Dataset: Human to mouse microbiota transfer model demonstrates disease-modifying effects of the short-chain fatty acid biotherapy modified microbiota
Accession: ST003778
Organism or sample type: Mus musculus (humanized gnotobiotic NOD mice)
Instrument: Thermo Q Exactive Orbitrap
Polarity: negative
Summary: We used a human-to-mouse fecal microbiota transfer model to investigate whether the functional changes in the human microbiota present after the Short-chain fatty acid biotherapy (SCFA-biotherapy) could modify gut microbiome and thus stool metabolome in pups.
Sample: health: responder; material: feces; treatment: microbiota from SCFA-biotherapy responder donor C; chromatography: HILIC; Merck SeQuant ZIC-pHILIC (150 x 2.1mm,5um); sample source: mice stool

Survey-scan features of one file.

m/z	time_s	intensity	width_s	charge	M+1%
225.1132	526	2.7e5	41	-	-
220.1188	526	2.4e5	11	-	-
199.0806	526	2.4e5	13	-	-
201.0403	526	2.6e6	55	-	-
204.0332	526	5.0e5	14	-	-
269.1393	526	2.6e5	17	-	-
175.0246	527	1.9e6	15	-	-
206.0472	527	1.8e6	45	-	-
202.1083	527	7.1e5	47	-	-
215.1286	527	4.0e5	15	-	-
267.0982	527	3.1e5	29	-	-
296.0773	527	3.0e5	22	-	-
307.1031	527	2.8e5	13	-	-
165.0415	527	2.8e5	12	-	-
153.0390	528	3.9e5	19	-	-
486.2089	528	2.6e5	25	-	-
202.0290	529	8.6e5	14	-	-
179.0825	529	7.2e5	21	-	-
170.0820	529	4.7e5	26	-	-
328.0705	529	3.8e5	16	-	-
160.0401	529	3.2e5	21	-	-
384.0765	529	3.2e5	22	-	-
235.1188	529	3.2e5	18	-	-
382.1140	529	2.8e5	70	-	-
202.0438	529	2.8e5	25	-	-
301.1406	529	2.7e5	15	-	-
161.0818	529	2.6e5	31	-	-
316.1035	529	2.4e5	12	-	-
277.1188	529	2.3e5	10	-	-
160.0073	530	6.7e5	15	-	-
217.0828	530	4.2e5	32	-	-
165.0303	531	2.1e6	20	-	-
341.1337	531	5.5e5	63	-	-
181.0176	531	4.8e5	20	-	-
454.1352	531	3.5e5	13	-	-
213.0600	531	3.3e5	22	-	-
329.1145	531	2.7e5	21	-	-
221.0664	532	2.4e6	30	-	-
157.0140	532	2.3e6	18	-	-
113.0243	532	2.3e6	20	-	-
205.0174	532	5.4e5	15	-	-
182.9966	532	4.0e5	13	-	-
443.0900	533	7.8e5	18	2	49
260.0232	533	5.7e5	26	-	-
355.1500	533	5.0e5	47	-	-
121.0406	533	3.6e5	44	-	-
308.0779	533	3.0e5	24	-	-
207.0663	533	2.8e5	25	-	-
194.0820	533	2.7e5	16	-	-
209.0455	533	2.6e5	34	-	-
462.2090	533	2.6e5	8	-	-
205.0712	534	2.3e6	59	-	-
857.1771	534	1.2e6	19	1	47
219.0509	534	1.0e6	30	-	-
281.0662	534	9.1e5	17	-	-
331.1019	534	7.4e5	25	-	-
99.0449	534	7.0e5	23	-	-
174.0851	534	4.7e5	36	-	-
346.1142	534	4.6e5	17	-	-
203.0925	534	3.3e5	89	-	-
887.1863	534	3.2e5	16	-	-
359.1457	534	2.9e5	28	-	-
215.0664	534	2.8e5	143	-	-
316.0829	534	2.7e5	32	-	-
345.1780	534	2.4e5	36	-	-
188.0562	535	1.2e6	31	-	-
166.0539	535	1.1e6	45	-	-
335.1364	535	2.8e5	5	-	-
414.1400	535	2.3e5	21	-	-
289.0929	536	2.3e6	27	-	-
233.0665	536	2.1e6	50	-	-
347.1458	536	1.0e6	55	-	-
264.0181	536	5.0e5	19	-	-
169.0698	536	4.7e5	16	-	-
429.0870	536	4.7e5	16	-	-
282.1100	536	4.7e5	58	-	-
305.1606	536	4.3e5	134	-	-
161.0239	536	3.2e5	6	-	-
291.0978	536	2.4e5	11	-	-
255.0986	536	1.6e6	16	-	-
130.0508	536	8.0e5	39	-	-
193.0175	536	6.7e5	30	-	-
465.1509	536	3.5e5	111	-	-
153.0668	536	2.8e5	43	-	-
236.0788	536	2.5e5	7	-	-
221.0237	536	2.4e5	7	-	-
289.5658	536	2.4e5	15	-	-
274.1409	536	2.3e5	5	-	-
185.0454	537	2.2e6	20	1	12
145.0658	537	7.4e5	15	-	-
351.0386	537	2.3e5	21	-	-
304.0831	538	3.4e5	21	-	-
378.1641	538	2.5e5	15	-	-
298.1059	539	1.1e6	20	-	-
109.0293	539	6.2e5	23	-	-
637.1398	539	5.4e5	29	1	40
437.1559	539	3.3e5	47	-	-
258.1548	539	3.2e5	15	-	-
304.1509	539	2.9e5	25	-	-
290.0966	539	2.6e5	13	-	-
179.0567	539	2.6e5	39	-	-
276.0871	539	2.5e5	37	-	-
415.1727	539	2.4e5	28	-	-
366.1191	539	2.3e5	25	-	-
229.0365	540	1.7e6	21	1	12
147.0662	540	1.7e6	34	-	-
258.0613	540	3.6e5	18	-	-
563.1394	540	3.2e5	17	-	-
197.0818	540	3.1e5	28	-	-
316.1037	540	2.5e5	10	-	-
382.1617	542	1.2e6	29	1	23
243.0875	542	1.1e6	38	-	-
330.6157	542	9.8e5	17	-	-
229.0980	542	8.1e5	21	-	-
230.0290	542	7.1e5	16	-	-
178.0438	542	4.1e5	15	-	-
156.0487	542	3.5e5	15	-	-
329.0866	542	3.5e5	34	-	-
150.0421	542	3.3e5	21	-	-
177.0768	542	2.8e5	38	-	-
209.0565	542	2.3e5	11	-	-
322.0924	543	7.2e5	23	-	-
219.7404	543	4.0e5	25	-	-
228.1351	543	3.9e5	19	-	-
318.0654	544	7.3e5	27	2	41
141.0556	544	5.4e5	61	-	-
314.1235	544	4.6e5	55	-	-
276.0990	544	3.1e5	17	-	-
117.0192	544	2.7e5	29	-	-
164.0716	544	2.4e5	10	-	-
184.0437	545	1.2e6	20	-	-
129.0192	545	8.6e5	19	-	-
209.0819	545	5.6e5	15	-	-
376.1508	545	4.7e5	47	-	-
220.0734	545	2.8e5	12	-	-
257.1143	545	2.7e5	29	-	-
517.3163	545	2.6e5	21	-	-
356.0986	545	2.5e5	10	-	-
232.0283	546	8.8e5	62	-	-
232.1188	546	7.5e5	19	-	-
267.1098	546	7.4e5	27	-	-
174.0407	546	2.5e5	32	-	-
335.1244	546	2.3e5	9	-	-
486.2086	546	2.4e5	12	-	-
323.0964	546	2.3e5	12	-	-
336.1085	547	3.0e5	36	-	-
391.1182	547	2.9e5	18	-	-
306.1820	547	2.6e5	8	-	-
228.0513	547	2.5e5	36	-	-
283.0465	547	2.5e5	67	-	-
262.0829	548	1.8e6	20	-	-
207.0872	548	1.3e6	30	-	-
178.0872	548	3.2e5	15	-	-
828.1684	548	3.1e5	23	-	-
211.0471	548	2.5e5	6	-	-
156.0301	549	9.8e5	17	-	-
303.0730	549	8.8e5	28	-	-
120.0453	549	4.7e5	16	-	-
294.1461	549	4.7e5	18	-	-
269.1503	549	4.1e5	13	-	-
234.0629	550	2.4e6	16	-	-
187.1086	550	1.6e6	23	-	-
362.0638	550	3.7e5	14	-	-
270.0713	550	3.1e5	22	-	-
357.0982	550	2.5e5	15	-	-
221.0125	551	9.7e5	13	-	-
256.1302	551	5.2e5	16	-	-
247.0281	551	5.2e5	16	-	-
349.1400	551	2.8e5	20	-	-
306.1199	551	2.7e5	13	-	-
252.0334	551	2.3e5	10	-	-
174.0972	551	2.3e5	22	-	-
148.0766	552	8.9e5	14	-	-
404.1953	552	8.5e5	20	-	-
211.0280	552	6.2e5	15	-	-
537.1241	553	1.6e6	17	1	27
205.0352	553	1.4e6	15	-	-
191.0559	553	1.1e6	31	-	-
169.0617	553	1.0e6	31	-	-
263.0343	553	5.6e5	14	-	-
268.0591	554	1.7e6	16	2	27
387.1406	554	4.4e5	86	-	-
253.0355	554	3.1e5	53	-	-
269.4618	554	2.9e5	16	-	-
282.0437	554	2.4e5	12	-	-
242.1139	554	2.3e5	9	-	-
598.1484	555	1.2e6	38	1	26
371.2182	555	9.4e5	71	-	-
377.1562	555	8.0e5	43	-	-
347.1243	555	7.8e5	25	1	34
251.0230	555	4.8e5	18	-	-
404.6959	555	4.0e5	19	-	-
122.0659	555	3.3e5	56	-	-
282.0603	555	2.7e5	28	-	-
413.1083	556	2.6e5	7	-	-
175.0246	556	1.4e6	17	-	-
172.0455	556	1.0e6	18	2	25
210.0407	556	6.1e5	17	-	-
167.0019	556	3.8e5	16	-	-
267.0981	556	3.3e5	33	-	-
174.0558	556	3.1e5	16	-	-
345.1306	556	2.9e5	40	-	-
809.3943	556	2.8e5	20	-	-
184.0613	557	2.1e6	18	1	9
238.0831	557	1.4e6	22	-	-
455.1401	557	1.2e6	22	1	28
114.0558	557	9.7e5	26	-	-
222.9738	557	8.8e5	14	-	-
248.0564	557	4.7e5	17	-	-
280.0944	557	3.8e5	27	-	-
389.1553	557	3.3e5	32	-	-
267.1351	557	3.3e5	33	-	-
134.0471	558	1.4e6	16	-	-
236.1037	558	9.5e5	17	-	-
195.0773	558	4.9e5	36	-	-
390.0495	558	3.8e5	16	-	-
112.0402	558	3.3e5	80	-	-
284.1261	558	3.0e5	22	-	-
190.0178	559	2.0e6	21	-	-
345.0977	559	2.0e6	25	1	23
223.0638	559	1.4e6	32	-	-
138.0559	559	9.1e5	17	-	-
218.0668	559	6.9e5	22	-	-
453.1007	559	4.7e5	22	-	-
216.0776	559	2.6e5	19	-	-
407.1559	559	2.6e5	9	-	-
185.1056	560	4.1e5	25	-	-
370.1137	560	3.2e5	31	-	-
165.0667	561	2.0e6	27	1	10
303.1444	561	3.1e5	25	-	-
150.0559	562	7.6e5	46	-	-
235.0700	562	4.9e5	31	-	-
335.0605	562	3.6e5	14	-	-
239.1034	562	3.5e5	53	-	-
261.0871	562	3.0e5	25	-	-
291.0973	562	2.3e5	21	-	-
266.1030	563	6.8e5	35	-	-
123.0324	563	3.8e5	26	-	-
407.1127	563	3.7e5	29	-	-
403.1238	563	3.5e5	26	-	-
121.0581	564	7.9e5	16	-	-
331.1179	564	3.5e5	28	-	-
295.0815	564	2.9e5	20	-	-
273.1341	564	2.8e5	88	-	-
252.0992	564	2.6e5	23	-	-
160.0614	565	1.8e6	41	-	-
144.0665	565	8.1e5	37	-	-
371.0762	565	6.1e5	9	-	-
399.5837	565	5.3e5	20	-	-
173.0930	565	3.2e5	26	-	-
173.0453	566	1.8e6	36	-	-
323.1369	566	1.4e6	43	-	-
213.0515	566	8.5e5	18	-	-
227.1147	566	4.0e5	16	-	-
316.0338	566	4.0e5	10	-	-
337.1402	566	3.5e5	91	-	-
103.0399	566	2.9e5	38	-	-
321.1088	566	2.4e5	20	-	-
174.0770	566	1.2e6	74	-	-
267.0473	566	1.1e6	16	-	-
273.0615	566	8.4e5	30	-	-
240.0279	566	8.1e5	16	-	-
275.0711	566	7.5e5	23	-	-
225.0405	566	4.9e5	19	-	-
153.0375	566	4.0e5	18	-	-
333.0805	566	3.6e5	22	-	-
349.2019	566	3.1e5	63	-	-
271.1302	566	2.8e5	36	-	-
164.0352	566	2.3e5	26	-	-
399.0813	567	1.1e6	26	-	-
326.0878	567	3.4e5	84	-	-
222.0880	567	2.9e5	24	-	-
201.0226	567	2.8e5	15	-	-
240.0988	567	2.7e5	10	-	-
352.1040	567	2.7e5	25	-	-
395.0070	567	2.4e5	18	-	-
126.0195	568	1.8e6	16	-	-
204.0511	568	1.5e6	24	-	-
179.0460	568	5.1e5	29	-	-
123.0562	568	3.8e5	24	-	-
381.1300	568	3.8e5	51	-	-
213.0600	568	2.8e5	26	-	-
147.0569	568	2.6e5	40	-	-
209.0458	568	2.5e5	31	-	-
353.1351	568	2.4e5	26	-	-
197.0563	568	2.3e5	16	-	-
229.0173	568	2.3e5	24	-	-
246.0980	569	1.7e6	43	1	12
332.0774	569	1.6e6	18	-	-
135.0450	569	9.1e5	18	-	-
101.0242	569	7.2e5	67	-	-
292.1404	569	6.0e5	56	-	-
358.1133	569	5.4e5	22	-	-
319.1411	569	3.9e5	14	-	-
291.0721	569	2.7e5	56	-	-
181.0339	569	2.6e5	11	-	-
259.0938	569	2.5e5	16	-	-
231.0984	569	2.3e5	15	-	-
153.0559	569	2.3e5	46	-	-
403.1718	570	1.4e6	71	-	-
285.0612	570	6.6e5	43	-	-
163.0398	570	5.6e5	18	-	-
386.1090	570	4.7e5	11	-	-
424.5787	570	3.3e5	20	-	-
281.1140	570	3.3e5	92	-	-
389.1076	570	3.2e5	31	-	-
203.0326	570	2.8e5	11	-	-
117.0556	571	1.3e6	38	-	-
213.0879	571	9.4e5	18	-	-
123.0450	571	8.2e5	20	-	-
221.0453	571	8.0e5	11	-	-
201.0514	571	8.0e5	18	-	-
223.1083	571	5.2e5	26	-	-
214.1195	571	3.2e5	17	-	-
351.1559	571	3.0e5	79	-	-
278.0680	571	2.8e5	15	-	-
293.0879	571	2.5e5	17	-	-
242.0249	571	2.4e5	12	-	-
827.1669	572	9.5e5	22	-	-
167.0348	572	6.9e5	21	-	-
107.0501	572	3.4e5	17	-	-
279.1345	572	3.4e5	14	-	-
392.1457	572	3.2e5	19	-	-
368.1206	572	3.1e5	19	-	-
300.0722	572	2.8e5	25	-	-
372.1884	572	2.6e5	15	-	-
230.0756	572	2.4e5	22	-	-
183.0659	573	2.6e6	16	-	-
164.0577	573	1.8e6	15	-	-
335.1245	573	2.9e5	25	-	-
208.0283	574	1.4e6	17	-	-
176.0563	574	1.2e6	39	-	-
342.1667	574	1.1e6	55	-	-
187.0246	574	8.0e5	16	-	-
428.0851	574	5.1e5	22	-	-
249.0983	574	3.6e5	57	-	-
315.1201	574	3.5e5	69	-	-
110.0246	574	3.4e5	30	-	-
434.1669	574	3.2e5	13	-	-
308.1333	574	3.0e5	13	-	-
144.1028	574	2.9e5	16	-	-
384.1288	574	2.4e5	9	-	-
133.0505	575	1.7e6	33	-	-
276.0503	575	7.2e5	21	-	-
226.4029	575	3.7e5	18	-	-
374.1443	575	3.1e5	17	-	-
338.0890	575	2.6e5	26	-	-
413.0800	576	2.2e6	20	2	47
164.0478	576	1.3e6	14	2	23
178.0178	576	3.5e5	22	-	-
157.0617	576	3.3e5	19	-	-
404.1731	577	2.9e5	18	-	-
204.0875	577	2.4e6	26	1	10
302.0877	577	9.7e5	25	-	-
340.1058	577	7.8e5	23	2	39
142.0872	577	7.1e5	17	-	-
229.0977	577	6.3e5	18	-	-
214.0355	577	5.8e5	31	-	-
231.1236	577	5.7e5	40	-	-
206.0127	577	5.0e5	18	-	-
514.3248	577	4.6e5	169	-	-
828.1692	577	3.9e5	22	-	-
139.0512	577	3.9e5	39	-	-
157.0140	577	3.0e5	25	-	-
739.4953	577	2.6e5	95	-	-
279.0177	577	2.5e5	11	-	-
307.1297	578	1.7e6	19	-	-
187.0723	578	1.0e6	15	-	-
177.0402	578	1.0e6	19	-	-
110.9578	578	4.6e5	16	-	-
233.0124	578	4.1e5	12	-	-
149.0817	578	3.7e5	15	-	-
246.0612	578	3.7e5	17	-	-
127.0511	578	2.9e5	17	-	-
100.0528	578	2.8e5	41	-	-
273.0886	579	8.4e5	13	-	-
203.1037	579	2.9e5	37	-	-
290.0680	579	2.8e5	30	-	-
267.0983	579	2.6e5	17	-	-
140.0352	579	2.4e5	33	-	-
153.0192	579	2.3e5	31	-	-
281.0662	579	2.3e5	9	-	-
283.0641	580	2.0e6	64	-	-
180.9812	580	3.6e5	25	-	-
198.0880	581	6.5e5	33	-	-
414.0842	581	4.7e5	21	-	-
191.0196	581	4.7e5	15	-	-
449.1305	581	4.3e5	40	-	-
256.1187	581	3.5e5	19	-	-
191.0017	582	8.0e5	15	-	-
211.0279	582	7.5e5	16	-	-
234.0982	582	6.2e5	16	-	-
184.0250	582	3.6e5	20	-	-
368.1459	582	3.2e5	18	-	-
210.0880	582	2.8e5	27	-	-
282.0972	582	2.8e5	79	-	-
414.1397	582	2.6e5	43	-	-
397.1254	582	2.5e5	16	-	-
236.0565	583	1.0e6	19	-	-
236.0675	583	3.0e5	25	-	-
